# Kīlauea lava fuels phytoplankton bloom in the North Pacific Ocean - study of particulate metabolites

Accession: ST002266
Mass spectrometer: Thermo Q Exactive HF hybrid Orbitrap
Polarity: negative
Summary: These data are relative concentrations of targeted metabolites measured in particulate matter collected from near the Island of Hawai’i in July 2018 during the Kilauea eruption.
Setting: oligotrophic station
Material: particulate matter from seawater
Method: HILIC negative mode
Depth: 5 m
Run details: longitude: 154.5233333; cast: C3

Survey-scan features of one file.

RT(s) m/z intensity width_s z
565 210.786 7.2e4 12 -
565 60.974 6.1e4 11 -
565 137.035 6.1e4 8 -
566 138.874 1.9e5 16 -
566 136.877 1.8e5 13 -
567 60.869 3.1e5 7 -
567 208.789 9.6e4 10 -
567 152.947 7.9e4 21 -
568 94.924 2.7e5 9 -
568 170.833 1.6e5 21 -
568 182.930 9.7e4 16 -
568 212.872 6.4e4 14 -
569 172.830 9.9e4 21 -
569 61.009 8.9e4 14 -
569 197.808 7.9e4 23 -
569 195.811 6.9e4 21 -
569 218.789 6.8e4 11 -
569 170.937 4.0e4 8 -
570 208.940 7.4e4 13 -
571 253.093 1.1e5 15 -
571 168.836 1.1e5 17 -
571 132.899 1.0e5 17 -
571 60.979 7.2e4 16 -
571 220.787 5.1e4 7 -
571 76.990 2.1e5 16 -
572 135.894 2.0e5 32 -
572 178.833 1.8e5 17 -
572 217.030 9.5e4 13 -
573 61.115 2.7e5 9 -
573 60.869 2.6e5 5 -
574 61.998 9.6e4 7 -
574 291.067 9.4e4 13 -
574 61.005 6.5e4 17 -
574 268.878 4.9e4 8 -
576 215.033 2.5e5 16 -
576 289.070 1.8e5 16 -
576 234.899 5.3e4 7 -
576 245.086 4.6e4 9 -
577 60.869 2.4e5 5 -
577 257.939 9.5e4 28 -
